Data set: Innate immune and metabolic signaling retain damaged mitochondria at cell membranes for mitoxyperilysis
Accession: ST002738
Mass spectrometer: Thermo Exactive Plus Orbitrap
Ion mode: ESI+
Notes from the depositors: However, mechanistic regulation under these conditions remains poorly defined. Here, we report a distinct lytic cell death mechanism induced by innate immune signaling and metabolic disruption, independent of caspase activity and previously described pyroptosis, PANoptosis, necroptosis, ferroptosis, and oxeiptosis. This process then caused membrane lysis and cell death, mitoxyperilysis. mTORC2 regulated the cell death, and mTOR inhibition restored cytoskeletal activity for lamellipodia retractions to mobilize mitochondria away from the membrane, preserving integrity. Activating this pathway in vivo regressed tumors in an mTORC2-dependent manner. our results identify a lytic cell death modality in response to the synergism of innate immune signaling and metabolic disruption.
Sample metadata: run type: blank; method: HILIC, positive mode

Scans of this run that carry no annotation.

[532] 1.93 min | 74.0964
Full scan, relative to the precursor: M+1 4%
56.0498 1
74.0964 100

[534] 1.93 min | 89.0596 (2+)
56.0227 1
57.3642 1
58.0289 8
71.0685 4
72.0445 16
72.8492 2
77.9450 2
85.4328 1
89.0597 100
107.0705 2

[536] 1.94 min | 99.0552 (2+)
54.0341 2
55.0375 2
55.0545 1
56.0498 15
57.0450 23
57.0576 4
58.0290 40
58.0529 5
58.0654 10
59.0606 1
71.0492 2
71.0604 3
72.0444 19
81.0447 2
81.0699 3
82.0417 3
82.0481 11
82.0651 14
84.0556 1
99.0553 100

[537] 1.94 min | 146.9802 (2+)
64.9274 13
82.9376 2
105.0448 5
105.9537 4
106.0525 2
119.0856 2
120.0556 1
123.9644 100
133.9599 1
146.9803 3

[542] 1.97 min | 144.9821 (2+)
57.0702 2
62.9292 13
80.9395 2
89.0597 3
103.9555 5
121.9661 100
131.9617 1
144.9821 3

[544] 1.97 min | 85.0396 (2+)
57.0450 1
68.0496 2
85.0396 100

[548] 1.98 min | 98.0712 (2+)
54.0342 15
56.0372 2
56.0498 3
57.0212 3
57.0450 21
70.0651 2
71.0604 3
81.0447 61
98.0712 100

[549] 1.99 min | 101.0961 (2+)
53.0026 2
55.0545 10
56.0498 5
57.0702 33
58.0290 3
59.0606 100
60.0446 12
83.0603 2
84.0682 3

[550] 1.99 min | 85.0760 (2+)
57.0450 5
68.0496 43
85.0760 100

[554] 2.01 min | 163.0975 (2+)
54.0342 100
54.1230 2
55.0545 16
57.0702 56
80.9727 2
81.0447 70
82.0526 4
83.0054 2
83.0856 3
88.8538 2
89.0597 43
95.0605 3
99.6098 2
101.0962 5
101.6930 2
107.0702 9
108.2754 2
116.4613 2
121.1389 2
122.0473 2
122.0713 78
123.0789 4
125.2997 2
136.0869 18
140.0819 9
154.8927 2
163.0978 81
176.2068 3

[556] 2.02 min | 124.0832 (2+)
82.0526 1
83.0240 1
83.0560 2
83.0603 4
124.0869 100

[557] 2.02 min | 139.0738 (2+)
55.0545 3
56.0133 3
56.0372 3
56.0498 8
57.0212 18
57.0449 5
58.0290 10
68.9972 16
69.0699 4
72.0807 3
81.0447 6
83.0491 3
83.0854 3
85.0507 3
93.0699 8
95.0854 3
97.0649 6
97.0761 10
98.0474 100
98.0712 9
110.0713 3
111.0076 13
111.0800 4
112.0505 5
112.0868 3
121.1011 5
122.0712 10
139.0745 29

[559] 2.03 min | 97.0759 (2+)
54.0342 1
55.0181 1
55.0545 3
56.0133 3
56.0372 3
56.0498 25
57.0576 3
67.0542 1
68.0495 3
69.0448 4
69.0699 1
70.0652 7
79.0542 2
80.0494 7
82.0525 4
97.0760 100

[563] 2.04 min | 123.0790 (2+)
50.8399 1
56.6936 1
71.4679 1
75.0350 1
75.8915 1
76.7470 1
80.5834 1
82.0525 100
82.3226 1
87.4545 2
93.4271 1
97.5890 1
100.5305 1
101.0846 1
102.9728 1
107.8900 2
123.0752 1
123.0796 8

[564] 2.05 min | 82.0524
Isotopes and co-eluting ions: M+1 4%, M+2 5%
54.0341 24
55.0375 44
60.9274 5
67.0291 8
82.0525 100

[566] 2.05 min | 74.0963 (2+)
56.0498 1
74.0964 100

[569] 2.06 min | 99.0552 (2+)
54.0342 2
55.0375 3
55.0545 1
56.0498 8
57.0450 25
57.0702 1
58.0290 33
58.0528 5
58.0654 6
59.0606 1
71.0492 2
71.0603 3
72.0444 18
79.0542 1
81.0447 2
81.0698 4
82.0418 2
82.0481 15
82.0651 6
84.0556 1
99.0553 100

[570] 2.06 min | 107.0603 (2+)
53.0025 1
56.0498 2
63.0442 2
66.0340 100
79.0543 3
80.0494 2
89.0597 25
91.0543 3
107.0604 20

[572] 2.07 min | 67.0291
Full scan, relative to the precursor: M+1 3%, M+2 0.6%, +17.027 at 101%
67.0292 100
67.0543 2

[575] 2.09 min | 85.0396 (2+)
57.0450 1
68.0496 3
85.0396 100

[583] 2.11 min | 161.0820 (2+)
54.0341 4
66.0338 1
67.0292 4
68.0496 22
69.0447 3
79.0291 21
83.4226 1
87.0441 4
92.0494 4
93.0448 27
94.0399 1
94.0527 2
95.0603 6
96.0443 7
107.0603 5
108.0557 1
110.0601 1
111.0552 2
119.0604 9
120.0557 54
121.0634 21
133.0646 2
134.0714 16
135.0666 2
138.0658 2
144.0558 1
146.0585 1
161.0822 100

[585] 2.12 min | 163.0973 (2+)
54.0342 100
55.0546 15
57.0702 48
63.0043 2
63.1701 1
80.5017 2
81.0447 76
81.4670 1
82.0526 3
83.0854 3
88.0718 1
88.4245 2
89.0597 44
91.5855 2
97.5103 1
101.0961 12
102.1620 1
107.0702 10
114.4658 2
122.0713 63
123.0790 2
136.0871 7
138.7458 2
140.0819 3
140.7983 1
145.0770 2
145.0826 2
163.0978 48

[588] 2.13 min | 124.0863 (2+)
82.0526 1
83.0240 1
83.0559 2
83.0603 5
124.0870 100

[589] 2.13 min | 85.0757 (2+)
57.0450 13
58.0654 11
68.0496 25
85.0760 100

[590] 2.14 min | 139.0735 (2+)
55.0546 2
56.0498 12
57.0212 20
57.0450 8
57.0531 4
58.0290 9
68.9972 17
69.0448 2
69.0699 5
70.0652 3
72.0808 6
81.0446 8
81.0698 3
93.0699 9
95.0603 3
95.0855 5
96.0556 2
97.0646 5
97.0761 18
98.0475 100
98.0713 16
111.0077 17
111.0916 3
112.0504 2
112.0869 6
121.1012 5
122.0712 15
139.0745 30

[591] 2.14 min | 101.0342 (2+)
55.0546 7
56.0498 4
57.0702 23
58.0290 3
59.0606 100
60.0446 11
83.0603 2
84.0682 2
101.0346 10

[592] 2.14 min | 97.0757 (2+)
54.0342 1
55.0546 2
56.0134 2
56.0498 30
57.0576 3
68.0496 3
69.0449 5
69.0700 1
70.0652 8
79.0542 1
80.0495 8
82.0526 5
97.0760 100

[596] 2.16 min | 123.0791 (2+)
82.0525 100
123.0790 6

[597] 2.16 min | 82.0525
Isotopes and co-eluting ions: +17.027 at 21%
54.0342 17
55.0313 10
55.0375 56
58.9867 8
73.0131 9
75.8749 9
82.0525 100

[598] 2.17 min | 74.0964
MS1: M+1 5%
74.0600 2
74.0964 100

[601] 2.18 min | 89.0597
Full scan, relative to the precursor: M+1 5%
58.0290 16
71.0685 8
72.0444 21
89.0597 100

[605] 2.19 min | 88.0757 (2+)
60.0446 1
70.0652 25
71.0604 1
72.9980 2
88.0757 100

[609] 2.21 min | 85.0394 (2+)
68.0495 1
85.0396 100

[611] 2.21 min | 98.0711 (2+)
54.0342 15
56.0372 4
56.0498 2
57.0212 2
57.0450 22
70.0652 1
71.0604 3
81.0447 57
98.0712 100

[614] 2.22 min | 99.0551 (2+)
54.0341 3
55.0375 1
56.0498 21
57.0450 25
58.0290 31
58.0528 4
58.0654 15
68.0495 1
68.6129 1
69.4795 1
71.0491 3
71.0604 4
72.0444 19
72.0808 1
78.0016 1
79.0542 1
80.0494 1
81.0448 2
81.0699 3
82.0417 3
82.0481 12
82.0651 22
84.0556 1
86.8619 1
91.6221 1
99.0553 100
106.5454 1
110.9902 1

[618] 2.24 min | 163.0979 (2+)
52.4831 2
54.0342 100
55.0545 14
56.0497 2
57.0702 51
61.7072 2
69.5969 2
81.0447 79
81.5362 2
81.7898 2
82.0526 4
83.0855 5
89.0597 42
93.0450 2
94.4606 2
95.0605 5
101.0961 11
107.0703 10
114.0157 2
117.8008 2
122.0713 69
123.0791 5
136.0871 10
136.2254 2
136.5049 2
161.2724 2
163.0979 77
166.8056 2

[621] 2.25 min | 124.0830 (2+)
82.0525 1
83.0240 2
83.0559 2
83.0603 5
124.0870 100

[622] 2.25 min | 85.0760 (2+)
56.0498 6
57.0450 15
58.0654 9
68.0496 32
85.0760 100

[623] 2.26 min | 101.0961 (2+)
53.0025 1
55.0546 9
56.0498 5
57.0702 27
58.0290 3
59.0606 100
60.0446 11
83.0604 1
84.0682 3

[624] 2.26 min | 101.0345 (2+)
53.0025 1
55.0546 8
56.0498 4
57.0702 25
58.0290 4
59.0606 100
60.0446 10
83.0603 1
84.0682 2
101.0346 11

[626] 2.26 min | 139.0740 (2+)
55.0545 2
56.0134 2
56.0497 6
57.0212 15
57.0450 4
57.0530 2
58.0290 9
68.9972 16
69.0699 4
72.0808 3
81.0446 4
83.0853 3
93.0699 6
95.0855 3
96.0556 3
97.0650 6
97.0760 7
98.0475 100
98.0713 9
99.0425 2
110.0713 3
111.0076 8
111.0795 2
112.0506 3
121.1012 4
122.0713 9
122.0793 3
139.0744 26

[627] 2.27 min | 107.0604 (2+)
56.0497 1
56.2371 1
59.9190 1
63.0443 3
63.4821 1
64.5929 1
66.0340 100
67.0417 1
67.1387 1
71.1752 1
72.2561 1
72.6402 1
72.9155 1
79.0542 6
80.0495 1
83.0647 1
87.3597 1
89.0597 53
91.0542 2
107.0604 28
109.9681 1
119.0600 1

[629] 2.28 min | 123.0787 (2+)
81.0698 2
82.0525 100
123.0802 9

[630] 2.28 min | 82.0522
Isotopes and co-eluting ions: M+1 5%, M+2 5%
54.0341 20
55.0311 13
55.0374 78
67.0290 14
82.0504 13
82.0525 100

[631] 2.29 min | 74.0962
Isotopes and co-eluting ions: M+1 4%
56.0498 1
74.0964 100

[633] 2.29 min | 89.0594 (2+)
50.9780 5
54.0656 5
55.4024 6
58.0289 31
58.4425 5
62.8820 5
67.1133 5
71.0685 13
71.5496 5
71.6140 6
72.0444 43
76.6679 6
81.7937 6
89.0597 100
95.8985 6
102.4880 5

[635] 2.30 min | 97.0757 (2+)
53.0389 1
54.0342 1
55.0546 2
56.0134 2
56.0498 33
57.0576 4
68.0496 4
69.0448 2
69.0700 1
70.0652 10
79.0542 1
80.0495 9
82.0525 6
97.0760 100

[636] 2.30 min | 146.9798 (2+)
64.9274 14
82.9376 2
105.0447 2
105.9537 4
120.0555 1
123.9644 100
133.9598 1
146.9803 2

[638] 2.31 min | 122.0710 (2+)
54.0342 11
62.9293 1
68.0496 2
81.0209 3
81.0447 15
82.0481 1
82.0525 6
94.0526 1
95.0603 9
105.0447 1
122.0713 100

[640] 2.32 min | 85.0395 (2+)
57.0450 1
58.0654 1
68.0496 1
85.0396 100

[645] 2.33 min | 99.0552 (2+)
53.0389 1
53.5997 1
54.0341 2
55.0375 2
55.0546 1
56.0498 19
56.3212 1
57.0450 20
57.0575 4
58.0290 29
58.0528 4
58.0654 12
58.4601 1
59.0607 1
65.3316 1
71.0491 2
71.0604 2
72.0444 19
73.8555 1
79.0543 1
81.0698 4
82.0287 2
82.0480 13
82.0651 22
91.0733 1
91.6218 1
99.0553 100
